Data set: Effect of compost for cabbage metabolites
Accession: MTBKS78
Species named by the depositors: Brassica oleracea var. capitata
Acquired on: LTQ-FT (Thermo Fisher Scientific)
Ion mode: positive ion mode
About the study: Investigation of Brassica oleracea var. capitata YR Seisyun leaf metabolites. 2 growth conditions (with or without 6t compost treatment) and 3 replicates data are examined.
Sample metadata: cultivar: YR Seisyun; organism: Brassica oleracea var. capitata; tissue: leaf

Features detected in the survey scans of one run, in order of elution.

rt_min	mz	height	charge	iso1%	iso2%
7.36	147.076	2.0e4	-	-	-
7.36	236.180	6.0e3	-	-	-
7.39	410.037	1.6e4	-	-	-
7.39	188.019	1.1e4	-	-	-
7.39	266.228	7.3e3	-	-	-
7.41	249.206	2.5e4	-	-	-
7.41	539.618	1.6e4	-	-	-
7.41	381.035	1.2e4	-	-	-
7.44	147.076	2.2e4	-	-	-
7.44	223.470	1.1e4	-	-	-
7.44	810.436	1.0e4	2	115	-
7.47	266.232	3.5e4	-	-	-
7.47	1140.654	2.1e4	-	-	-
7.47	360.141	7.9e3	-	-	-
7.52	150.058	1.9e4	-	-	-
7.52	610.210	6.7e3	-	-	-
7.55	612.208	1.2e4	-	-	-
7.61	150.058	3.0e4	-	-	-
7.67	198.185	1.1e4	-	-	-
7.74	376.042	2.3e4	-	-	-
7.74	552.176	1.3e4	-	-	-
7.74	641.269	7.5e3	-	-	-
7.77	618.036	1.1e4	-	-	-
7.80	438.980	2.0e4	-	-	-
7.80	147.076	1.1e4	-	-	-
7.83	223.471	8.2e3	-	-	-
7.86	249.206	2.2e4	-	-	-
7.86	224.185	1.4e4	-	-	-
7.86	379.030	6.2e3	-	-	-
7.89	266.232	3.5e4	-	-	-
7.89	188.021	6.7e3	-	-	-
7.92	230.990	4.1e4	-	-	-
7.92	236.184	2.8e4	-	-	-
7.92	294.263	9.8e3	-	-	-
7.92	223.467	9.0e3	-	-	-
7.92	402.077	7.3e3	-	-	-
7.97	906.428	2.2e4	-	-	-
7.97	619.043	1.5e4	-	-	-
7.97	249.202	6.3e3	-	-	-
8.00	210.057	2.1e4	-	-	-
8.02	230.986	8.8e3	-	-	-
8.02	1119.649	8.5e3	-	-	-
8.02	402.083	8.4e3	-	-	-
8.02	438.969	7.5e3	-	-	-
8.05	381.035	1.9e4	-	-	-
8.05	437.967	9.7e3	-	-	-
8.05	189.018	7.7e3	-	-	-
8.08	188.019	1.1e4	-	-	-
8.08	105.030	7.0e3	-	-	-
8.08	242.087	6.0e3	-	-	-
8.12	210.058	2.1e4	-	-	-
8.12	382.029	1.1e4	-	-	-
8.14	423.017	1.3e4	-	-	-
8.19	610.297	9.5e3	-	-	-
8.19	437.967	9.1e3	-	-	-
8.19	610.305	6.2e3	-	-	-
8.22	195.087	1.4e4	-	-	-
8.22	437.960	8.3e3	-	-	-
8.25	438.980	3.4e4	-	-	-
8.25	391.284	1.0e4	-	-	-
8.25	234.061	8.8e3	-	-	-
8.28	308.000	1.2e4	-	-	-
8.28	324.207	1.2e4	-	-	-
8.31	235.179	3.8e4	-	-	-
8.31	540.612	2.9e4	-	-	-
8.31	906.929	1.5e4	-	-	-
8.31	377.068	9.8e3	-	-	-
8.31	379.030	8.9e3	-	-	-
8.34	380.022	1.3e4	-	-	-
8.34	198.185	1.2e4	-	-	-
8.37	230.990	2.1e4	-	-	-
8.37	159.113	2.0e4	-	-	-
8.37	379.967	1.2e4	-	-	-
8.37	329.006	1.0e4	-	-	-
8.37	207.159	7.1e3	-	-	-
8.42	236.184	3.5e4	-	-	-
8.42	308.094	5.8e3	-	-	-
8.45	377.068	1.2e4	-	-	-
8.48	310.113	1.2e4	-	-	-
8.48	198.185	7.2e3	-	-	-
8.48	811.440	5.8e3	-	-	-
8.51	304.634	1.2e4	-	-	-
8.51	267.236	6.6e3	-	-	-
8.54	378.039	2.5e4	-	-	-
8.54	1104.706	6.7e3	-	-	-
8.60	379.038	3.9e4	1	20	45
8.60	249.206	2.1e4	-	-	-
8.60	424.039	1.7e4	-	-	-
8.60	641.270	1.3e4	-	-	-
8.60	811.907	8.6e3	-	-	-
8.65	235.183	1.8e4	-	-	-
8.65	541.281	1.2e4	-	-	-
8.65	443.062	9.1e3	-	-	-
8.65	198.185	7.0e3	-	-	-
8.68	236.184	3.5e4	-	-	-
8.68	159.113	1.9e4	-	-	-
8.68	309.094	7.9e3	-	-	-
8.68	304.636	7.7e3	-	-	-
8.71	391.284	1.2e4	-	-	-
8.71	458.092	9.7e3	-	-	-
